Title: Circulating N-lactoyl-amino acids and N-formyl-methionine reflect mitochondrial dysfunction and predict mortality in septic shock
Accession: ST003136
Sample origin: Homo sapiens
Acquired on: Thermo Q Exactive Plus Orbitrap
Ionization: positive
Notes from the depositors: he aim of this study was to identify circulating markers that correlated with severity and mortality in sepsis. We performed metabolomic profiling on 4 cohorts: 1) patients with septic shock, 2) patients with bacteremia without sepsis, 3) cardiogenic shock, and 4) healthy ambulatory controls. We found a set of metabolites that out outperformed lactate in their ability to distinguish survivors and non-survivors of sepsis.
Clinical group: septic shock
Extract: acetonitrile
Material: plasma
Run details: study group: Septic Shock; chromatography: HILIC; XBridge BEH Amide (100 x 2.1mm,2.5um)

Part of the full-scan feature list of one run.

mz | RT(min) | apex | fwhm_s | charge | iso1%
134.118 | 4.77 | 2.1e6 | 6 | 1 | 8
147.044 | 4.77 | 1.9e6 | 6 | 1 | 9
91.054 | 4.77 | 1.4e6 | 6 | 1 | 8
182.081 | 4.79 | 7.9e7 | 6 | 1 | 10
165.055 | 4.79 | 1.5e7 | 6 | 1 | 10
136.076 | 4.79 | 1.3e7 | 6 | 1 | 8
123.044 | 4.79 | 4.4e6 | 6 | 1 | 8
119.049 | 4.79 | 2.3e6 | 5 | 1 | 7
168.138 | 4.79 | 1.3e6 | 7 | 1 | 10
72.081 | 4.81 | 5.4e6 | 4 | - | -
391.101 | 4.81 | 1.6e6 | 7 | 1 | 13
122.081 | 4.81 | 1.5e6 | 12 | 1 | 4
148.097 | 4.81 | 1.5e6 | 5 | - | -
350.084 | 4.83 | 1.2e7 | 6 | 1 | 14
174.087 | 4.83 | 9.0e6 | 5 | 1 | 6
366.058 | 4.83 | 4.6e6 | 6 | 1 | 13
345.129 | 4.83 | 4.2e6 | 6 | 1 | 16
152.071 | 4.83 | 3.4e6 | 6 | 1 | 9
386.155 | 4.83 | 3.3e6 | 6 | 1 | 14
509.176 | 4.83 | 3.0e6 | 6 | 1 | 25
201.984 | 4.83 | 2.2e6 | 7 | 1 | 6
328.102 | 4.83 | 1.7e6 | 6 | 1 | 19
445.181 | 4.85 | 6.6e6 | 6 | 1 | 20
72.081 | 4.87 | 3.3e7 | 7 | 1 | 4
148.097 | 4.87 | 7.8e6 | 5 | 1 | 7
130.086 | 4.87 | 1.9e6 | 6 | - | -
212.103 | 4.89 | 2.8e6 | 5 | 1 | 10
196.072 | 4.89 | 2.5e6 | 6 | 1 | 9
158.067 | 4.89 | 2.1e6 | 11 | 1 | 5
126.022 | 4.91 | 1.4e7 | 7 | 1 | 2
259.086 | 4.91 | 9.7e6 | 8 | 1 | 9
148.004 | 4.91 | 2.1e6 | 7 | - | -
145.134 | 4.91 | 1.8e6 | 6 | 1 | 8
86.096 | 4.93 | 7.1e6 | 7 | 1 | 5
180.049 | 4.93 | 3.6e6 | 16 | 1 | 5
254.161 | 4.93 | 1.3e6 | 7 | 1 | 15
104.071 | 4.95 | 6.2e6 | 6 | 1 | 5
652.338 | 4.95 | 1.9e6 | 5 | 1 | 34
169.986 | 4.95 | 1.5e6 | 12 | - | -
204.123 | 4.97 | 2.8e8 | 6 | 1 | 10
207.142 | 4.97 | 9.3e7 | 6 | 1 | 9
608.312 | 4.97 | 7.9e6 | 6 | 1 | 24
85.028 | 4.97 | 3.4e6 | 5 | 1 | 5
229.155 | 5.01 | 2.2e7 | 6 | 1 | 12
226.105 | 5.01 | 3.6e6 | 7 | 1 | 8
219.026 | 5.01 | 3.4e6 | 18 | 1 | 7
160.034 | 5.01 | 1.5e6 | 5 | - | -
138.053 | 5.03 | 4.8e6 | 5 | - | -
130.086 | 5.03 | 3.7e6 | 6 | 1 | 7
564.286 | 5.03 | 3.2e6 | 5 | 1 | 29
137.071 | 5.03 | 3.0e6 | 8 | 1 | 7
233.063 | 5.03 | 1.3e6 | 7 | 1 | 10
116.071 | 5.05 | 4.7e8 | 6 | 1 | 0
117.074 | 5.05 | 2.7e7 | 6 | 1 | 2
70.065 | 5.05 | 9.4e6 | 7 | 1 | 8
186.112 | 5.05 | 3.6e6 | 13 | - | -
203.053 | 5.07 | 1.4e8 | 14 | 1 | 7
209.073 | 5.07 | 6.7e7 | 14 | 1 | 0
205.068 | 5.07 | 8.2e6 | 7 | 1 | 8
244.079 | 5.07 | 6.8e6 | 14 | 1 | 9
208.069 | 5.07 | 4.3e6 | 14 | - | -
250.099 | 5.07 | 3.8e6 | 13 | 1 | 2
173.092 | 5.07 | 3.8e6 | 6 | 1 | 6
389.136 | 5.07 | 2.2e6 | 12 | 1 | 7
126.022 | 5.07 | 2.1e6 | 7 | - | -
383.116 | 5.07 | 2.1e6 | 13 | 1 | 15
241.154 | 5.07 | 1.7e6 | 6 | 1 | 12
86.096 | 5.07 | 1.6e6 | 5 | - | -
182.048 | 5.09 | 1.6e6 | 9 | 1 | 7
161.128 | 5.13 | 2.9e6 | 15 | 1 | 8
319.107 | 5.13 | 2.4e6 | 5 | 1 | 11
198.088 | 5.13 | 1.5e6 | 5 | - | -
481.132 | 5.13 | 1.4e6 | 19 | 1 | 20
282.120 | 5.15 | 9.4e6 | 6 | 1 | 11
248.149 | 5.15 | 2.4e6 | 5 | 1 | 13
188.128 | 5.15 | 2.4e6 | 7 | 1 | 8
316.107 | 5.15 | 2.1e6 | 5 | 1 | 11
204.134 | 5.15 | 2.0e6 | 7 | 1 | 11
241.070 | 5.15 | 1.7e6 | 18 | 2 | 20
141.066 | 5.16 | 1.5e7 | 5 | 1 | 7
198.097 | 5.16 | 9.5e6 | 9 | 1 | 7
180.087 | 5.16 | 4.9e6 | 8 | 1 | 5
204.118 | 5.16 | 4.4e6 | 8 | - | -
123.055 | 5.16 | 3.7e6 | 5 | 1 | 6
186.107 | 5.16 | 2.1e6 | 8 | - | -
312.111 | 5.16 | 1.6e6 | 5 | - | -
157.061 | 5.16 | 1.4e6 | 15 | - | -
414.054 | 5.18 | 1.6e7 | 5 | 1 | 15
247.092 | 5.18 | 4.5e6 | 5 | 1 | 9
370.064 | 5.18 | 1.4e6 | 5 | 1 | 11
315.082 | 5.20 | 3.0e6 | 5 | 1 | 13
104.071 | 5.22 | 2.9e7 | 6 | 1 | 4
201.031 | 5.22 | 2.2e6 | 5 | - | -
286.120 | 5.22 | 1.8e6 | 6 | - | -
106.086 | 5.24 | 1.9e6 | 6 | - | -
344.134 | 5.26 | 1.4e6 | 6 | 1 | 16
263.074 | 5.26 | 1.4e6 | 7 | 1 | 9
169.036 | 5.28 | 9.2e6 | 6 | - | -
280.139 | 5.28 | 7.0e6 | 5 | 1 | 11
592.317 | 5.28 | 3.2e6 | 5 | 1 | 24
286.159 | 5.28 | 3.1e6 | 5 | - | -
302.121 | 5.28 | 2.3e6 | 5 | 1 | 10
269.124 | 5.28 | 2.0e6 | 5 | 1 | 10
148.097 | 5.28 | 1.5e6 | 8 | 1 | 6
122.081 | 5.30 | 4.0e6 | 16 | 1 | 4
295.129 | 5.30 | 3.0e6 | 5 | - | -
131.118 | 5.30 | 2.0e6 | 10 | 1 | 7
417.198 | 5.30 | 1.2e6 | 5 | - | -
548.292 | 5.32 | 7.6e6 | 5 | 1 | 23
90.055 | 5.34 | 3.7e6 | 5 | 1 | 3
148.043 | 5.34 | 1.9e6 | 5 | - | -
504.265 | 5.36 | 1.1e7 | 5 | 1 | 22
219.027 | 5.36 | 3.4e6 | 5 | 1 | 7
225.047 | 5.36 | 1.8e6 | 5 | - | -
525.194 | 5.38 | 1.1e7 | 4 | 1 | 22
481.168 | 5.38 | 5.8e6 | 5 | 1 | 19
519.124 | 5.40 | 1.8e6 | 5 | 1 | 20
601.106 | 5.40 | 1.6e6 | 4 | - | -
557.080 | 5.42 | 8.5e6 | 5 | 1 | 20
655.056 | 5.42 | 3.3e6 | 5 | 1 | 25
460.238 | 5.42 | 2.6e6 | 6 | 1 | 16
96.928 | 5.44 | 4.7e6 | 6 | - | -
513.053 | 5.46 | 1.5e7 | 5 | 1 | 18
611.030 | 5.46 | 7.8e6 | 5 | 1 | 22
437.142 | 5.46 | 4.1e6 | 5 | 1 | 18
416.212 | 5.46 | 3.9e6 | 5 | 1 | 17
666.760 | 5.46 | 3.4e6 | 6 | 1 | 19
475.098 | 5.46 | 3.2e6 | 5 | 1 | 16
316.920 | 5.46 | 2.3e6 | 8 | 1 | 11
709.007 | 5.46 | 2.1e6 | 5 | 1 | 19
218.943 | 5.46 | 1.6e6 | 15 | - | -
486.837 | 5.46 | 1.6e6 | 9 | 1 | 9
330.819 | 5.46 | 1.5e6 | 17 | - | -
532.845 | 5.46 | 1.4e6 | 7 | 1 | 12
136.940 | 5.48 | 3.0e8 | 13 | 1 | 2
234.917 | 5.48 | 1.4e8 | 13 | 1 | 5
332.894 | 5.48 | 1.2e8 | 10 | 1 | 7
176.875 | 5.48 | 8.6e7 | 15 | 1 | 1
94.930 | 5.48 | 3.4e7 | 8 | - | -
430.871 | 5.48 | 2.1e7 | 8 | 1 | 9
528.848 | 5.48 | 1.9e7 | 7 | 1 | 11
290.883 | 5.48 | 1.7e7 | 13 | 1 | 4
626.825 | 5.48 | 1.3e7 | 6 | 1 | 13
372.829 | 5.48 | 9.2e6 | 13 | 1 | 7
470.806 | 5.48 | 4.5e6 | 9 | 1 | 8
192.907 | 5.48 | 3.6e6 | 13 | - | -
336.890 | 5.48 | 3.5e6 | 9 | 1 | 7
724.802 | 5.48 | 2.9e6 | 6 | 1 | 15
334.873 | 5.48 | 2.6e6 | 13 | 1 | 6
274.852 | 5.48 | 2.4e6 | 15 | - | -
568.783 | 5.48 | 2.4e6 | 6 | 1 | 10
119.925 | 5.48 | 2.3e6 | 10 | - | -
238.913 | 5.48 | 2.3e6 | 13 | 1 | 5
764.737 | 5.48 | 2.1e6 | 6 | 1 | 26
664.981 | 5.48 | 2.0e6 | 5 | - | -
628.803 | 5.48 | 2.0e6 | 7 | 1 | 11
140.936 | 5.48 | 2.0e6 | 13 | - | -
530.827 | 5.48 | 1.9e6 | 10 | 1 | 11
180.871 | 5.48 | 1.4e6 | 15 | - | -
862.714 | 5.48 | 1.3e6 | 6 | 1 | 23
469.027 | 5.50 | 8.2e6 | 5 | 1 | 15
567.004 | 5.50 | 6.1e6 | 5 | 1 | 18
393.115 | 5.50 | 3.6e6 | 5 | 1 | 16
372.186 | 5.50 | 2.9e6 | 5 | 1 | 14
431.071 | 5.50 | 2.3e6 | 5 | 1 | 17
168.977 | 5.52 | 4.8e7 | 5 | - | -
165.967 | 5.52 | 2.1e7 | 5 | 1 | 3
93.065 | 5.54 | 1.4e7 | 5 | - | -
364.931 | 5.54 | 1.2e7 | 6 | 1 | 4
266.954 | 5.54 | 9.8e6 | 6 | 1 | 2
170.975 | 5.54 | 7.2e6 | 5 | - | -
90.055 | 5.54 | 5.8e6 | 6 | - | -
361.920 | 5.54 | 5.1e6 | 6 | 1 | 9
263.944 | 5.54 | 4.0e6 | 6 | - | -
425.001 | 5.54 | 3.6e6 | 6 | 1 | 12
462.908 | 5.54 | 2.7e6 | 6 | - | -
560.884 | 5.54 | 2.6e6 | 6 | 1 | 11
658.862 | 5.54 | 2.5e6 | 6 | 1 | 9
349.089 | 5.54 | 2.5e6 | 5 | 1 | 11
522.978 | 5.54 | 2.3e6 | 6 | 1 | 13
387.045 | 5.54 | 2.0e6 | 6 | 1 | 17
322.920 | 5.54 | 1.8e6 | 5 | - | -
298.990 | 5.54 | 1.7e6 | 5 | - | -
328.160 | 5.54 | 1.7e6 | 6 | - | -
396.967 | 5.54 | 1.5e6 | 5 | - | -
393.957 | 5.54 | 1.4e6 | 5 | - | -
295.980 | 5.54 | 1.3e6 | 5 | - | -
170.033 | 5.58 | 3.7e7 | 6 | 1 | 4
132.077 | 5.58 | 2.8e7 | 6 | 1 | 4
207.989 | 5.58 | 2.3e7 | 6 | 1 | 4
173.052 | 5.58 | 6.2e6 | 5 | - | -
96.928 | 5.58 | 5.1e6 | 8 | - | -
305.965 | 5.58 | 4.8e6 | 6 | - | -
135.096 | 5.58 | 4.5e6 | 6 | 1 | 4
211.007 | 5.58 | 3.4e6 | 5 | - | -
152.022 | 5.58 | 2.2e6 | 6 | - | -
119.925 | 5.58 | 2.0e6 | 5 | - | -
403.942 | 5.58 | 1.8e6 | 5 | - | -
246.004 | 5.58 | 1.2e6 | 6 | - | -
94.930 | 5.61 | 3.3e7 | 10 | - | -
114.032 | 5.61 | 4.7e6 | 5 | 1 | 4
307.102 | 5.61 | 3.5e6 | 5 | - | -
298.045 | 5.61 | 1.7e6 | 3 | - | -
209.125 | 5.63 | 1.5e8 | 5 | 1 | 7
200.068 | 5.63 | 9.8e7 | 6 | 1 | 7
140.995 | 5.63 | 9.0e6 | 5 | 1 | 4
370.230 | 5.63 | 4.4e6 | 4 | - | -
379.286 | 5.63 | 3.2e6 | 4 | - | -
203.087 | 5.63 | 1.9e6 | 5 | - | -
208.119 | 5.63 | 1.3e6 | 5 | - | -
361.173 | 5.63 | 1.3e6 | 4 | - | -
314.787 | 5.63 | 1.2e6 | 7 | - | -
332.274 | 5.65 | 4.5e6 | 5 | - | -
76.076 | 5.65 | 2.7e6 | 6 | - | -
341.330 | 5.65 | 2.6e6 | 5 | - | -
195.977 | 5.65 | 1.8e6 | 5 | - | -
162.113 | 5.67 | 2.7e8 | 5 | 1 | 8
171.169 | 5.67 | 2.5e8 | 5 | 1 | 7
132.077 | 5.67 | 5.2e6 | 4 | - | -
165.131 | 5.67 | 5.0e6 | 5 | - | -
120.066 | 5.67 | 4.4e6 | 5 | - | -
170.163 | 5.67 | 2.6e6 | 5 | - | -
153.158 | 5.69 | 1.8e7 | 3 | 1 | 6
160.901 | 5.69 | 1.1e7 | 5 | - | -
102.091 | 5.69 | 1.0e7 | 8 | 1 | 5
129.066 | 5.69 | 6.0e6 | 5 | - | -
218.943 | 5.69 | 5.0e6 | 3 | - | -
317.056 | 5.69 | 2.2e6 | 6 | - | -
144.927 | 5.71 | 2.3e7 | 3 | - | -
120.966 | 5.71 | 1.3e7 | 7 | - | -
184.094 | 5.71 | 1.1e7 | 8 | 1 | 7
193.151 | 5.71 | 1.1e7 | 9 | 1 | 7
242.962 | 5.71 | 7.1e6 | 5 | - | -
300.946 | 5.71 | 4.4e6 | 3 | - | -
78.956 | 5.71 | 3.1e6 | 5 | - | -
382.949 | 5.71 | 1.6e6 | 3 | - | -
146.926 | 5.71 | 1.6e6 | 3 | - | -
284.972 | 5.73 | 3.5e7 | 7 | - | -
202.969 | 5.73 | 1.7e7 | 6 | 1 | 5
366.975 | 5.73 | 1.2e7 | 7 | - | -
191.114 | 5.73 | 1.1e7 | 5 | - | -
124.073 | 5.73 | 5.5e6 | 5 | 1 | 7
175.140 | 5.73 | 3.3e6 | 5 | - | -
140.047 | 5.73 | 2.9e6 | 8 | - | -
286.970 | 5.73 | 2.4e6 | 6 | - | -
104.989 | 5.73 | 2.3e6 | 3 | - | -
164.029 | 5.73 | 1.8e6 | 6 | - | -
266.097 | 5.73 | 1.7e6 | 9 | - | -
554.942 | 5.73 | 1.5e6 | 6 | - | -
137.029 | 5.73 | 1.5e6 | 6 | - | -
636.945 | 5.73 | 1.3e6 | 5 | - | -
122.010 | 5.75 | 1.2e7 | 6 | - | -
448.978 | 5.75 | 8.2e6 | 7 | 1 | 10
286.016 | 5.75 | 7.6e6 | 6 | - | -
530.981 | 5.75 | 5.6e6 | 7 | 1 | 12
284.009 | 5.75 | 4.9e6 | 6 | - | -
450.022 | 5.75 | 2.9e6 | 6 | - | -
269.014 | 5.75 | 2.7e6 | 15 | - | -
612.984 | 5.75 | 2.4e6 | 7 | 1 | 18
368.019 | 5.75 | 2.3e6 | 6 | - | -
694.987 | 5.75 | 1.7e6 | 7 | 1 | 12
204.013 | 5.75 | 1.6e6 | 6 | - | -
309.977 | 5.75 | 1.6e6 | 6 | - | -
448.015 | 5.75 | 1.6e6 | 5 | - | -
614.028 | 5.75 | 1.4e6 | 5 | - | -
546.955 | 5.75 | 1.4e6 | 6 | - | -
575.976 | 5.75 | 1.3e6 | 9 | - | -
366.012 | 5.75 | 1.2e6 | 5 | - | -
532.025 | 5.77 | 2.1e6 | 5 | - | -
530.018 | 5.77 | 1.2e6 | 5 | - | -
515.008 | 5.79 | 7.3e7 | 22 | - | -
597.010 | 5.79 | 3.9e7 | 22 | - | -
679.013 | 5.79 | 2.3e7 | 21 | 1 | 19
843.019 | 5.79 | 8.6e6 | 17 | 1 | 22
271.002 | 5.79 | 6.6e6 | 34 | - | -
268.984 | 5.79 | 3.7e6 | 34 | - | -
254.983 | 5.79 | 2.6e6 | 34 | - | -
772.997 | 5.79 | 2.2e6 | 13 | 1 | 17
186.987 | 5.79 | 1.9e6 | 8 | - | -
275.154 | 5.79 | 1.8e6 | 10 | - | -
269.018 | 5.79 | 1.4e6 | 23 | - | -
761.016 | 5.81 | 1.3e7 | 16 | 1 | 19
925.023 | 5.81 | 4.0e6 | 15 | 1 | 28
690.994 | 5.81 | 3.0e6 | 18 | 2 | 46
104.989 | 5.81 | 2.9e6 | 14 | - | -
599.015 | 5.81 | 1.5e6 | 23 | 1 | 21
609.493 | 5.83 | 1.6e6 | 15 | 2 | 42
855.000 | 5.83 | 1.6e6 | 10 | - | -
813.999 | 5.83 | 1.5e6 | 17 | 1 | 24
731.995 | 5.85 | 2.6e6 | 17 | 1 | 22
104.992 | 5.88 | 3.8e8 | 25 | - | -
187.999 | 5.88 | 1.2e7 | 34 | - | -
683.059 | 5.88 | 2.2e6 | 6 | 1 | 17
106.996 | 5.88 | 1.7e6 | 13 | - | -
461.011 | 5.88 | 1.5e6 | 5 | - | -
191.040 | 5.90 | 2.5e7 | 5 | 1 | 5
169.058 | 5.90 | 1.5e7 | 5 | 1 | 5
355.046 | 5.90 | 8.5e6 | 6 | 1 | 10
273.043 | 5.90 | 7.8e6 | 5 | 1 | 8
130.050 | 5.90 | 6.1e6 | 5 | 1 | 6
437.049 | 5.90 | 5.2e6 | 5 | 1 | 8
519.052 | 5.90 | 4.1e6 | 5 | 1 | 16
601.055 | 5.90 | 3.7e6 | 5 | 1 | 14
295.025 | 5.90 | 2.2e6 | 5 | - | -
379.007 | 5.90 | 1.5e6 | 5 | - | -
187.004 | 5.90 | 1.5e6 | 34 | - | -
213.022 | 5.90 | 1.5e6 | 6 | - | -
151.048 | 5.90 | 1.5e6 | 5 | - | -
144.985 | 5.94 | 3.8e6 | 16 | - | -
200.041 | 5.94 | 1.8e6 | 13 | - | -
156.077 | 5.96 | 1.8e6 | 9 | - | -
178.059 | 5.96 | 1.7e6 | 11 | - | -
153.024 | 5.98 | 6.6e6 | 7 | - | -
150.014 | 5.98 | 2.9e6 | 6 | - | -
317.030 | 5.98 | 2.9e6 | 6 | - | -
186.987 | 5.98 | 1.9e6 | 34 | - | -
235.027 | 5.98 | 1.4e6 | 6 | - | -
314.020 | 5.98 | 1.2e6 | 6 | - | -
104.989 | 6.00 | 2.9e6 | 15 | - | -
144.985 | 6.02 | 4.5e6 | 5 | - | -
104.107 | 6.02 | 3.5e6 | 6 | - | -
146.118 | 6.02 | 2.7e6 | 6 | - | -
280.092 | 6.02 | 2.1e6 | 6 | - | -
177.025 | 6.02 | 2.0e6 | 7 | - | -
105.996 | 6.04 | 8.6e6 | 16 | - | -
129.957 | 6.04 | 1.7e6 | 29 | - | -
146.019 | 6.06 | 1.3e7 | 36 | - | -
316.921 | 6.09 | 4.2e6 | 23 | - | -
128.953 | 6.11 | 1.4e8 | 36 | - | -
250.949 | 6.11 | 1.3e7 | 23 | 1 | 3
332.952 | 6.11 | 6.5e6 | 28 | 1 | 8
210.956 | 6.11 | 3.6e6 | 26 | - | -
367.121 | 6.11 | 2.9e6 | 6 | - | -
376.942 | 6.11 | 2.4e6 | 28 | - | -
186.988 | 6.11 | 2.0e6 | 17 | - | -
521.928 | 6.11 | 1.9e6 | 21 | - | -
105.996 | 6.13 | 7.9e6 | 5 | - | -
685.934 | 6.13 | 1.8e6 | 26 | 1 | 14
849.940 | 6.15 | 1.4e6 | 18 | 1 | 15
562.930 | 6.17 | 5.9e6 | 22 | 1 | 10
673.954 | 6.17 | 3.7e6 | 21 | 1 | 11
591.951 | 6.17 | 3.5e6 | 22 | 1 | 11
580.472 | 6.17 | 1.9e6 | 9 | - | -
270.977 | 6.17 | 1.4e6 | 36 | - | -
268.999 | 6.19 | 4.9e8 | 34 | 1 | 7
104.992 | 6.19 | 3.9e8 | 11 | 1 | 2
186.995 | 6.19 | 2.6e8 | 36 | - | -
351.001 | 6.19 | 1.5e8 | 34 | 1 | 9
292.959 | 6.19 | 6.6e7 | 34 | 1 | 6
226.988 | 6.19 | 6.6e7 | 36 | 1 | 5
374.962 | 6.19 | 3.7e7 | 33 | 1 | 8
538.969 | 6.19 | 3.3e7 | 33 | 1 | 12
456.965 | 6.19 | 2.8e7 | 33 | 1 | 10
620.971 | 6.19 | 2.3e7 | 33 | - | -
598.014 | 6.19 | 6.3e6 | 10 | - | -
866.980 | 6.19 | 6.1e6 | 10 | 1 | 21
644.933 | 6.19 | 5.6e6 | 22 | 1 | 14
608.991 | 6.19 | 5.6e6 | 10 | - | -
480.927 | 6.19 | 4.9e6 | 26 | 1 | 9
144.985 | 6.19 | 4.9e6 | 15 | - | -
398.924 | 6.19 | 4.2e6 | 24 | 1 | 8
516.987 | 6.19 | 4.2e6 | 33 | 1 | 13
808.939 | 6.19 | 3.8e6 | 22 | 1 | 16
414.955 | 6.19 | 3.2e6 | 23 | - | -
485.986 | 6.19 | 3.1e6 | 10 | 1 | 9
527.490 | 6.19 | 2.9e6 | 10 | 2 | 36
731.995 | 6.19 | 2.7e6 | 8 | 2 | 44
468.946 | 6.19 | 2.7e6 | 21 | - | -
890.942 | 6.19 | 2.5e6 | 23 | 1 | 14
796.959 | 6.19 | 2.0e6 | 29 | - | -
621.473 | 6.19 | 2.0e6 | 8 | - | -
609.493 | 6.19 | 1.9e6 | 8 | - | -
837.960 | 6.19 | 1.8e6 | 9 | 1 | 14
767.937 | 6.19 | 1.7e6 | 21 | 1 | 18
878.961 | 6.19 | 1.6e6 | 8 | - | -
972.945 | 6.19 | 1.3e6 | 10 | 1 | 23
433.004 | 6.21 | 1.2e8 | 34 | 1 | 11
784.977 | 6.21 | 1.1e7 | 10 | 1 | 18
567.989 | 6.21 | 1.0e7 | 9 | 1 | 11
579.970 | 6.21 | 6.3e6 | 11 | 1 | 12
649.992 | 6.21 | 5.2e6 | 8 | 1 | 13
661.973 | 6.21 | 4.9e6 | 10 | 1 | 14
726.936 | 6.21 | 4.5e6 | 23 | 1 | 17
496.958 | 6.21 | 4.2e6 | 22 | - | -
690.994 | 6.21 | 3.3e6 | 8 | 2 | 42
948.984 | 6.21 | 3.2e6 | 9 | - | -
714.955 | 6.21 | 3.0e6 | 21 | - | -
743.976 | 6.21 | 2.9e6 | 9 | 1 | 16
568.491 | 6.21 | 2.7e6 | 8 | 2 | 40
539.470 | 6.21 | 2.6e6 | 9 | - | -
472.997 | 6.21 | 2.5e6 | 33 | 1 | 13
755.956 | 6.21 | 2.4e6 | 9 | 1 | 17
825.979 | 6.21 | 2.2e6 | 8 | 1 | 22
919.963 | 6.21 | 1.5e6 | 8 | 1 | 21
720.015 | 6.21 | 1.4e6 | 8 | - | -
855.000 | 6.21 | 1.4e6 | 7 | 1 | 22
104.989 | 6.23 | 2.5e6 | 16 | - | -
772.997 | 6.23 | 2.2e6 | 7 | 1 | 12
650.494 | 6.23 | 1.6e6 | 8 | 2 | 43
498.469 | 6.23 | 1.6e6 | 11 | - | -
